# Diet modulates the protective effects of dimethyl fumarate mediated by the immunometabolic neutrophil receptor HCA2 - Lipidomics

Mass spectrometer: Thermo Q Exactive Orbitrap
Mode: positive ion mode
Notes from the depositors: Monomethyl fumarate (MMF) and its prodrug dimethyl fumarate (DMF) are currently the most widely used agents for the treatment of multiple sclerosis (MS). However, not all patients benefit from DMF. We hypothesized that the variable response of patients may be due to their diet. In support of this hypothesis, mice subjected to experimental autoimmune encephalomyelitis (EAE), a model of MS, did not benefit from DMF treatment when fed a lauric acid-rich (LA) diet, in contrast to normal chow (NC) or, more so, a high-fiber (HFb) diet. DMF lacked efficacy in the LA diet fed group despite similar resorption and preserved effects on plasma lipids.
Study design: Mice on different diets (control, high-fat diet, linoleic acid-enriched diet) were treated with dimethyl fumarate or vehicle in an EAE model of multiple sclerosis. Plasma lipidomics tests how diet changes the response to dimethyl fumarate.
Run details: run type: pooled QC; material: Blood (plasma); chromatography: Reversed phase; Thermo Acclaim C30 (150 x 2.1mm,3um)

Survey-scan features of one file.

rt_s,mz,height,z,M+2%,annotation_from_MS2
480,625.5176,2.1e7,1,11,C41H69O4+
480,872.5364,1.3e7,1,14,
483,768.5532,2.3e7,1,13,
483,575.5022,1.5e7,1,10,C37H68O5 [M+H-H2O]+
492,794.5679,1.4e7,1,13,C45H80NO8P [M+H]+
495,778.5348,3.2e7,1,-,C42H78NO8P [M+Na]+
498,744.5530,6.1e7,1,11,
498,1194.8166,2.5e7,1,32,
498,766.5346,1.0e7,1,-,
500,896.5350,1.2e7,1,21,
503,828.5484,9.2e7,1,19,
503,1562.1093,1.1e7,1,-,
506,806.5679,2.9e9,1,16,C46H81NO8P+
506,703.5732,6.9e8,1,11,
506,1612.1267,2.0e8,1,60,
506,1509.1323,7.0e7,1,49,
506,1634.1081,4.5e7,1,68,
506,770.5677,2.8e7,1,13,C43H81NO8P+
506,1531.1144,2.4e7,1,56,
510,725.5548,3.4e7,1,12,
513,832.5825,5.3e8,1,16,PC 40:7; C48H82NO8P [M+H]+
513,706.5366,1.5e8,1,10,C38H76NO8P [M+H]+
513,1638.1410,4.1e7,1,49,
513,1660.1236,1.4e7,1,67,
513,1512.0913,1.1e7,1,-,
516,854.5647,3.7e7,1,16,
519,738.6454,1.8e8,1,12,
519,760.6274,3.1e7,1,-,
519,728.5189,1.0e7,1,-,
522,754.5344,6.9e7,1,-,
522,792.5884,2.5e7,1,-,PC O-38:6; C46H82NO7P [M+H]+
526,732.5529,6.2e8,1,11,
526,729.5896,2.2e7,1,12,SM 36:2;O2; C41H81N2O6P [M+H]+
526,858.5976,1.5e7,1,17,PC 42:8; C50H84NO8P [M+H]+
526,1536.0945,1.3e7,1,79,
529,1564.1288,5.6e8,1,52,
529,804.5485,8.9e7,1,-,C44H80NO8P [M+Na]+
529,1514.1127,7.6e7,1,-,
529,1586.1093,3.6e7,1,85,
529,782.6437,3.1e7,1,-,
529,2368.6734,2.7e7,1,40,
529,782.5090,2.4e7,1,-,
529,2369.1736,2.2e7,1,32,
529,786.5779,2.1e7,-,-,
529,782.6289,1.8e7,-,-,
529,764.5217,1.8e7,1,-,C43H75NO8P+
529,1977.8925,1.4e7,1,45,
529,1978.3937,1.4e7,1,-,
529,1547.0863,1.4e7,1,25,
529,782.6653,1.1e7,-,-,
529,2345.6825,1.0e7,1,-,
529,2367.6713,1.0e7,-,-,
529,1586.6109,1.0e7,1,62,
533,782.5685,5.1e9,1,-,
533,570.5456,3.1e7,1,-,
533,1524.1193,1.4e7,1,40,
536,1590.1429,2.0e8,1,52,
536,1616.1576,3.7e7,1,46,
536,830.5646,2.8e7,1,-,
536,1612.1264,1.8e7,1,-,
536,2394.6895,1.1e7,-,-,
536,2382.6855,1.1e7,-,-,
536,2382.1800,1.1e7,-,-,
540,808.5824,1.5e9,1,14,
540,1563.1118,1.8e7,-,-,
540,805.6190,1.6e7,1,-,
540,820.5797,1.3e7,-,-,C47H82NO8P [M+H]+
543,1540.1261,1.7e8,1,-,
543,1567.1433,1.4e8,-,-,
546,758.5687,7.6e9,1,12,PC 34:2; C42H80NO8P [M+H]+
546,1516.1293,1.6e9,1,47,
546,2297.1746,3.1e7,1,32,
546,2275.6968,2.3e7,-,-,
546,1527.6177,2.0e7,-,-,
546,1907.9126,1.3e7,-,-,
546,1516.9306,9.9e6,-,-,
550,1538.1095,5.3e7,1,-,
550,1543.5889,3.5e7,-,-,
550,1538.6104,2.6e7,2,-,
550,2295.6698,2.1e7,1,-,
550,1916.8915,1.3e7,2,-,
550,1556.0915,1.3e7,2,-,
550,1540.6218,1.1e7,1,-,
553,1542.1428,4.8e8,1,45,
553,780.5493,1.3e8,1,-,C42H80NO8P [M+Na]+
553,1551.1154,1.7e7,2,-,
553,1498.0822,1.5e7,1,56,
553,1172.3373,1.5e7,2,-,
553,784.6594,1.3e7,-,-,
553,790.5710,1.3e7,1,-,PC O-38:7; C46H80NO7P [M+H]+
553,1594.1679,1.2e7,1,-,
557,784.5830,2.3e9,1,14,
557,1568.1551,1.1e8,1,44,
557,1564.1249,4.0e7,1,-,
557,740.5222,2.8e7,1,-,C41H75NO8P+
557,1564.6269,1.7e7,2,-,
557,599.5014,1.4e7,-,-,
557,1524.0978,1.2e7,1,53,
557,1577.1337,1.1e7,2,-,
560,806.5653,8.5e7,1,-,C46H81NO8P+
560,577.5186,1.0e7,1,-,C37H69O4+
563,820.5828,3.1e7,1,17,C47H83NO8P+
563,766.5372,2.1e7,1,14,C43H77NO8P+
566,720.5542,1.2e7,1,-,PC 31:0; C39H78NO8P [M+H]+
570,775.5944,5.0e7,1,11,
570,1559.1724,9.9e6,1,-,
573,753.6132,1.3e9,1,12,
573,1561.1888,1.0e8,1,57,
573,752.6072,7.9e7,-,-,
573,1506.2176,6.0e7,1,39,
573,792.5888,4.9e7,1,13,C46H83NO7P+
573,830.5651,3.1e7,1,-,
573,1511.1735,2.9e7,1,45,
573,716.5217,1.2e7,1,-,C39H75NO8P+
577,808.5837,1.3e9,1,29,
577,627.5338,2.6e8,1,11,
577,904.5895,1.2e8,1,17,
577,1592.1598,1.0e8,1,62,
577,1537.1889,8.2e7,1,48,
577,1568.1586,6.6e7,1,42,
577,1616.1593,5.0e7,1,89,
577,887.5627,4.3e7,1,15,
577,1695.1377,2.4e7,1,58,
577,1671.1381,2.0e7,1,56,
577,1640.1656,1.8e7,1,99,
577,1791.1447,1.5e7,1,63,
577,1774.1174,1.4e7,1,68,
577,909.5447,1.3e7,1,18,
581,746.5694,6.9e7,1,12,C41H80NO8P [M+H]+
581,818.6031,3.1e7,1,13,
581,748.5272,1.3e7,1,-,
584,834.5987,2.7e8,1,15,PC 40:6; C48H84NO8P [M+H]+
584,766.5741,9.8e7,1,-,C44H81NO7P+
587,856.5816,1.5e7,1,-,
590,796.5847,1.4e8,1,-,C45H83NO8P+
594,807.6365,4.2e7,1,13,
594,603.5345,2.9e7,1,10,
594,818.5661,1.6e7,1,-,C45H82NNaO8P+
594,822.5996,1.3e7,1,-,C47H85NO8P+
594,880.5905,1.0e7,1,17,
601,663.4543,3.4e8,1,11,
601,1342.9281,9.0e7,1,44,
601,685.4354,6.9e7,1,11,
601,607.3911,5.8e7,1,9,
601,680.4802,5.2e7,1,11,
601,1347.8823,3.8e7,1,45,
601,551.3285,1.8e7,1,8,
601,495.2658,1.1e7,1,-,
607,768.5912,2.2e8,1,13,C44H83NO7P+
607,790.5719,3.0e7,1,-,
607,742.5750,2.8e7,1,-,C42H80NO7P [M+H]+
609,772.5858,2.3e8,1,13,C43H82NO8P [M+H]+
609,794.6049,1.7e8,1,13,C46H84NO7P [M+H]+
609,794.5683,3.1e7,1,-,
609,816.5869,2.5e7,1,-,
609,798.5995,2.5e7,1,15,C45H85NO8P+
609,724.5280,1.3e7,1,-,C41H75NO7P+
613,807.5702,3.9e7,-,-,
613,832.5820,3.0e7,1,-,C46H84NO8P [M+Na]+
617,784.5854,6.5e8,1,-,
621,834.6005,1.3e9,1,17,PC 40:6; C48H84NO8P [M+H]+
621,856.5811,9.3e7,1,17,
621,1668.1921,4.1e7,1,56,
621,1618.1754,2.8e7,1,57,
621,860.6151,2.3e7,1,22,
621,1644.1929,1.6e7,1,52,
621,1640.1597,1.2e7,1,72,
624,731.6065,7.1e7,1,11,C41H84N2O6P+
624,744.5900,5.9e7,1,11,
624,756.5514,2.7e7,1,-,
624,1568.1609,2.2e7,1,-,
624,1590.1430,1.1e7,1,90,
628,734.5696,5.1e8,1,12,
628,1616.1590,1.4e7,1,-,
628,771.6078,1.4e7,-,-,
628,820.6203,1.0e7,1,-,
631,1494.1461,4.2e7,1,48,
631,1594.1763,4.2e7,1,-,
631,627.5346,1.0e7,1,-,
634,760.5853,4.7e9,1,12,C42H82NO8P [M+H]+
634,1520.1624,5.1e8,1,46,
634,2302.7227,3.5e7,-,-,
638,782.5656,1.0e8,1,-,C42H82NNaO8P+
638,1542.1429,6.2e7,1,55,
638,760.6573,2.8e7,-,-,
638,760.6430,2.0e7,-,-,
638,1542.6455,1.6e7,1,-,
642,1546.1760,1.2e8,1,41,
645,1592.1583,2.4e7,1,-,
645,684.2034,1.4e7,-,-,
648,1570.1771,1.7e8,1,55,
648,836.6141,7.8e7,1,17,
651,810.6008,4.9e9,1,15,PC 38:4; C46H84NO8P [M+H]+
651,1620.1932,4.5e8,1,55,
651,2441.7746,1.5e7,1,-,
651,1631.1792,1.3e7,2,-,
654,1642.1735,4.8e7,1,66,
654,1642.6754,1.6e7,1,24,
654,1237.3790,1.0e7,2,-,
654,820.6188,1.0e7,1,-,PC O-40:6; C48H86NO7P [M+H]+
657,832.5804,1.1e8,1,-,C46H84NO8P [M+Na]+
661,1618.1732,1.8e7,1,-,
664,1596.1887,1.4e8,1,64,
664,814.6157,2.8e7,-,-,
664,629.5501,2.8e7,1,-,
664,1546.1780,1.9e7,1,51,
664,809.6519,1.2e7,-,-,
664,1675.1677,1.1e7,1,59,
664,906.6075,1.0e7,1,-,
668,786.6775,4.3e7,1,13,
668,786.5414,2.9e7,1,21,
668,786.5037,1.5e7,1,-,
668,2393.7759,1.3e7,-,-,
668,2394.2754,1.1e7,-,-,
671,786.6012,6.5e9,1,14,PC 36:2; C44H84NO8P [M+H]+
671,1572.1942,8.1e8,1,52,
671,2379.7702,1.9e7,2,-,
671,2357.7880,1.7e7,1,-,
671,1583.1841,9.8e6,2,-,
673,786.6616,1.4e7,1,-,
676,1594.1750,6.2e7,1,-,
676,1594.6755,2.1e7,1,-,
679,768.5553,4.7e7,1,11,
679,1554.1463,2.6e7,1,52,
679,627.5342,1.4e7,1,-,
679,1201.3807,1.3e7,2,-,
682,808.5816,1.4e8,1,-,
690,876.5698,1.9e7,1,15,
698,796.6212,3.3e7,1,13,
698,744.5545,3.0e7,1,12,
698,603.5348,1.3e7,1,-,
701,858.5974,6.9e7,1,17,
701,822.6364,1.9e7,1,-,PC O-40:5; C48H88NO7P [M+H]+
701,862.6313,1.4e7,1,16,C50H88NO8P [M+H]+
704,812.6173,8.4e8,1,15,C46H86NO8P [M+H]+
704,836.6160,7.1e8,1,17,
704,774.6015,7.6e7,1,13,
704,1648.2229,3.2e7,1,53,
704,1624.2245,2.1e7,1,45,
704,1670.2072,1.8e7,1,108,
704,820.6210,1.7e7,1,-,PC O-40:6; C48H86NO7P [M+H]+
704,1646.2055,1.4e7,1,-,
704,744.5901,9.9e6,1,-,
708,834.5983,7.2e7,1,-,C46H86NNaO8P+
708,776.5596,1.5e7,1,16,
714,794.6071,1.5e7,1,-,C46H84NO7P [M+H]+
714,902.5862,1.3e7,1,16,
717,720.5913,4.2e7,1,11,
720,746.6075,8.5e7,1,12,
723,768.5893,1.5e7,1,-,
725,824.6168,4.1e7,1,16,C47H86NO8P [M+H]+
738,665.5128,1.1e7,1,10,
743,822.5983,2.2e7,1,-,C45H86NNaO8P+
743,752.5596,1.9e7,1,11,
743,818.6029,1.0e7,1,-,
747,800.6175,1.3e8,1,14,C45H86NO8P [M+H]+
747,838.6311,1.0e8,1,16,
747,796.6227,6.0e7,1,14,
747,1482.9051,3.4e7,1,37,
747,1499.9319,1.7e7,1,41,
747,860.6134,1.6e7,1,-,
747,1504.8865,1.6e7,1,40,
750,812.6168,4.1e8,1,-,
750,834.5976,7.6e7,1,-,C46H86NNaO8P+
753,758.2225,5.0e7,1,59,
753,605.4752,1.5e7,1,10,
753,902.5858,1.2e7,1,16,
758,785.6542,2.9e7,1,12,SM 40:2;O2; C45H89N2O6P [M+H]+
761,1456.8896,2.0e7,1,39,
761,1478.8713,1.0e7,1,38,
764,762.6017,1.5e8,1,12,C42H85NO8P+
764,784.5838,2.6e7,1,-,C42H84NNaO8P+
764,759.6383,1.9e7,1,11,C43H87N2O6P [M+H]+
768,772.6224,2.6e7,1,13,C44H87NO7P+
771,810.5971,1.6e8,1,-,C44H86NNaO8P+
771,788.5570,1.1e7,1,-,
775,788.6170,2.1e9,1,13,C44H86NO8P [M+H]+
775,1576.2250,1.2e8,1,50,
775,1598.2063,6.3e7,1,55,
775,1204.4026,1.4e7,2,-,
775,1598.7084,1.3e7,1,22,
778,811.6663,1.6e8,1,14,C47H92N2O6P+
780,833.6494,2.1e7,1,15,C47H91N2O6P [M+Na]+
783,878.5855,2.4e7,1,14,
796,814.6323,9.4e7,1,14,PC 38:2; C46H88NO8P [M+H]+
798,785.6554,2.5e7,1,14,
798,836.6142,2.3e7,1,-,
798,838.6311,2.1e7,1,23,
801,610.5404,2.7e7,1,8,
829,799.6710,1.9e7,1,14,C46H92N2O6P+
854,802.6332,1.6e7,1,14,PC 37:1; C45H88NO8P [M+H]+
857,832.2414,1.6e7,1,71,
865,548.5037,1.8e8,1,8,
865,475.4143,3.9e7,1,7,
865,553.4581,3.2e7,1,8,
865,419.3514,1.7e7,1,4,C27H47O3+
872,799.6683,1.5e7,1,12,C46H92N2O6P+
874,617.5112,2.0e7,1,9,
877,643.5259,2.0e7,1,10,
879,633.5054,7.5e7,1,9,C37H70NaO6+
879,628.5507,5.8e7,1,9,TG 34:0; C37H70O6 [M+NH4]+
881,1244.0225,2.4e7,1,35,
889,813.6838,7.7e8,1,15,SM 42:2;O2; C47H93N2O6P [M+H]+
889,835.6638,2.0e8,1,14,C47H93N2NaO6P+
889,1648.3403,3.4e7,1,57,
889,824.6501,2.4e7,1,21,PC O-40:4; C48H90NO7P [M+H]+
889,903.6520,1.5e7,1,15,
889,1626.3596,1.4e7,1,60,
891,1484.9175,2.3e7,1,38,
891,1501.9442,1.1e7,1,38,
897,772.2733,1.0e7,1,59,
901,816.6471,3.0e7,1,15,PC 38:1; C46H90NO8P [M+H]+
901,790.6319,3.0e7,1,13,C44H89NO8P+
907,787.6696,1.3e8,1,13,
907,809.6509,4.0e7,1,12,
912,832.6634,3.1e7,1,15,
912,792.6715,1.1e7,1,15,
925,806.6495,1.9e7,1,15,
931,813.6864,3.2e7,1,-,C47H93N2O6P [M+H]+
937,647.4604,1.2e7,1,11,
960,801.6858,6.1e7,1,14,
960,823.6665,1.8e7,1,13,
966,846.2932,9.9e6,1,68,
972,820.6628,1.1e7,1,15,
978,656.5811,2.8e8,1,10,TG 36:0; C39H74O6 [M+NH4]+
978,661.5356,1.8e8,1,10,C39H74NaO6+
978,1300.0838,1.5e8,1,39,
978,439.3766,6.4e7,1,5,
978,1295.1287,1.4e7,1,38,C78H152NO12+
978,677.5092,1.4e7,1,14,
990,670.6106,2.0e7,1,11,
990,630.6183,1.2e7,1,11,Cer 42:2;O2; C42H81NO3 [M+H-H2O]+
1005,815.7005,1.8e8,1,15,C47H96N2O6P+
1005,837.6809,5.2e7,1,14,
1015,834.6792,1.9e7,1,15,
1056,684.6122,4.4e8,1,11,TG 38:0; C41H78O6 [M+NH4]+
1056,689.5667,2.1e8,1,11,C41H78NaO6+
1056,1356.1463,1.7e8,1,43,
1056,467.4079,1.2e8,1,6,
1056,439.3766,4.1e7,1,5,
1056,1351.1910,2.9e7,1,41,
1056,705.5405,1.3e7,1,14,
1059,710.6273,5.6e7,1,13,TG 40:1; C43H80O6 [M+NH4]+
1059,1382.1614,2.8e7,1,48,
1059,493.4236,1.1e7,1,-,
1060,715.5827,3.3e7,1,13,C43H80O6 [M+Na]+
1060,495.4396,1.0e7,1,9,
1069,741.5994,4.1e7,1,13,
1069,736.6448,3.9e7,1,13,
1069,519.4404,1.1e7,1,-,
1077,632.6340,1.5e7,1,11,
1078,672.6264,2.7e7,1,11,
1102,817.6099,3.5e7,1,17,
1102,812.6551,2.0e7,1,18,
1102,795.6288,1.5e7,1,19,
1115,966.7532,1.5e7,1,24,C63H96O6 [M+NH4]+
1116,467.4081,5.3e7,1,6,C29H55O4+
1119,712.6435,4.7e8,1,13,TG 40:0; C43H82O6 [M+NH4]+
1119,738.6585,3.2e8,1,13,
1119,717.5983,1.5e8,1,13,
1119,495.4393,1.3e8,1,6,
1119,521.4550,9.3e7,1,-,C33H62O5 [M+H-H2O]+
1119,1412.2083,9.2e7,1,50,
1119,743.6135,9.2e7,1,13,
1119,1438.2235,8.3e7,1,50,
1119,439.3768,3.8e7,1,5,C27H52O5 [M+H-H2O]+
1119,1407.2530,2.7e7,1,48,
1119,1464.2393,2.3e7,1,42,
1119,1433.2684,2.3e7,1,48,
1126,892.7366,1.3e7,-,-,TG 54:8; C57H94O6 [M+NH4]+
1128,764.6744,5.6e7,1,15,
1128,769.6294,3.9e7,1,14,
1131,942.7530,3.7e7,1,23,TG 58:11; C61H96O6 [M+NH4]+
1131,992.7683,3.4e7,1,25,TG 62:14; C65H98O6 [M+NH4]+
1131,947.7079,2.2e7,1,24,
1131,997.7233,2.0e7,1,24,
1131,790.6900,1.4e7,1,18,TG 46:3; C49H88O6 [M+NH4]+
1138,816.7070,7.4e7,1,17,
1138,821.6614,5.0e7,1,17,
1149,968.7692,9.3e7,1,25,TG 60:12; C63H98O6 [M+NH4]+
1149,918.7537,6.4e7,1,-,
1149,973.7236,5.1e7,1,25,
1149,923.7085,3.6e7,1,21,
1156,873.6932,1.2e7,1,-,
1162,894.7530,1.7e8,1,-,
1162,899.7081,5.5e7,1,20,
1163,944.7689,5.8e8,1,24,
1163,949.7228,1.6e8,1,23,
1163,842.7214,1.5e7,1,-,TG 50:5; C53H92O6 [M+NH4]+
1163,1876.4564,1.3e7,1,93,
1163,965.6961,1.2e7,1,32,
1163,816.7056,1.2e7,1,-,
1163,623.5018,1.1e7,1,-,C41H67O4+
1169,994.7834,4.6e7,1,-,C65H104NO6+
1171,766.6902,4.1e8,1,14,TG 44:1; C47H88O6 [M+NH4]+
1171,740.6749,3.8e8,1,14,
1171,771.6450,9.6e7,1,14,C47H88O6 [M+Na]+
1171,495.4395,6.4e7,1,6,
1171,1494.2866,6.1e7,1,53,
1171,549.4864,5.3e7,1,8,C35H66O5 [M+H-H2O]+
